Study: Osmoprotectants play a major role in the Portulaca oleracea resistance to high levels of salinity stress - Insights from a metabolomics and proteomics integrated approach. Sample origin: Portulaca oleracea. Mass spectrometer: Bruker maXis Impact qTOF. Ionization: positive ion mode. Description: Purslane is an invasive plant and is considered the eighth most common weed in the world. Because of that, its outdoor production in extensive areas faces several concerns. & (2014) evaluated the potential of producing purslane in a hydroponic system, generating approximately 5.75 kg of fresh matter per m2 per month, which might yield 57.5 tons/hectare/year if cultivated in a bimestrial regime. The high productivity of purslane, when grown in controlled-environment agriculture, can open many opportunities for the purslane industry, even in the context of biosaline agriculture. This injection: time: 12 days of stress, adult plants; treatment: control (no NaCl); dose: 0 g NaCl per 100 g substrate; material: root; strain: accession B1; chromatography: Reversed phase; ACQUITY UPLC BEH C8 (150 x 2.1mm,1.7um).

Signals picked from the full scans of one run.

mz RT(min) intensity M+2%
175.1 14.25 3.4e3 -
200.2 14.34 2.6e3 -
107.0 14.37 3.1e3 -
98.0 14.39 9.8e3 -
118.1 14.41 1.0e4 -
89.0 14.42 6.3e3 -
109.5 14.43 6.5e3 -
256.9 14.44 3.2e3 -
108.5 14.44 1.4e4 -
97.0 14.46 2.1e4 -
118.1 14.51 9.5e3 -
100.5 14.51 6.9e3 -
106.0 14.52 7.8e3 -
451.2 14.53 3.1e3 -
327.1 14.53 2.4e3 -
88.0 14.58 1.4e4 -
99.5 14.59 1.5e4 -
118.1 14.61 1.1e4 -
250.1 14.61 3.0e3 -
111.0 14.62 4.3e3 -
284.9 14.63 2.9e3 -
296.3 14.64 2.7e3 -
149.0 14.64 3.2e3 -
116.0 14.67 3.5e3 -
245.9 14.67 3.3e3 -
149.0 14.68 4.5e3 -
144.0 14.68 3.2e3 -
118.1 14.69 1.1e4 -
141.1 14.69 2.4e3 -
243.9 14.70 6.3e3 -
284.3 14.71 2.8e3 -
261.9 14.75 5.7e3 -
263.9 14.77 3.0e3 -
149.0 14.77 3.1e3 -
233.9 14.77 2.8e3 -
316.3 14.78 3.2e3 -
118.1 14.80 9.2e3 -
118.1 14.82 9.0e3 -
395.2 14.83 3.0e3 -
338.3 14.86 1.7e4 -
313.2 14.87 3.3e3 -
365.1 14.87 2.6e3 -
339.3 14.88 5.2e3 -
335.3 14.89 3.4e3 -
357.3 14.89 2.6e3 -
118.1 14.89 9.7e3 -
282.3 14.93 2.8e3 -
167.0 14.94 4.0e3 -
118.1 14.97 8.6e3 -
118.1 14.99 9.0e3 -
124.1 14.99 4.3e3 -
141.2 14.99 2.4e3 -
329.2 15.00 4.5e3 -
307.2 15.00 4.4e3 -
220.0 15.00 3.6e3 -
279.2 15.04 3.3e3 -
124.1 15.06 4.4e3 -
301.1 15.07 7.7e4 -
317.1 15.07 7.8e3 -
579.3 15.07 4.9e3 -
276.1 15.08 3.2e3 -
279.2 15.08 7.5e3 -
149.0 15.09 8.3e4 -
205.1 15.09 2.7e4 -
302.1 15.09 1.3e4 -
316.1 15.09 3.6e3 -
223.1 15.09 2.7e3 -
446.2 15.09 2.7e3 -
273.2 15.14 2.7e3 -
284.3 15.15 3.1e3 -
118.1 15.16 6.8e3 -
228.2 15.23 3.4e3 -
283.3 15.23 2.6e3 -
282.3 15.26 3.5e3 -
228.2 15.28 6.3e3 -
722.5 15.29 4.2e3 -
368.4 15.29 2.6e3 -
727.5 15.30 2.6e3 -
678.5 15.30 6.3e3 -
383.3 15.30 5.2e3 -
522.6 15.30 4.1e3 -
327.2 15.30 2.6e3 -
683.4 15.31 4.2e3 -
323.1 15.31 2.5e3 -
295.2 15.32 6.3e3 -
679.5 15.32 2.8e3 -
228.2 15.32 2.7e3 -
349.3 15.32 2.6e3 -
634.5 15.33 8.4e3 18
639.4 15.33 5.2e3 -
327.2 15.33 4.8e3 -
590.4 15.34 1.1e4 -
262.2 15.34 4.2e3 -
118.1 15.34 5.9e3 -
595.4 15.35 5.9e3 -
305.3 15.35 2.5e3 -
315.2 15.35 1.6e4 -
339.3 15.35 9.9e3 -
327.3 15.35 5.5e3 -
371.3 15.35 4.5e3 -
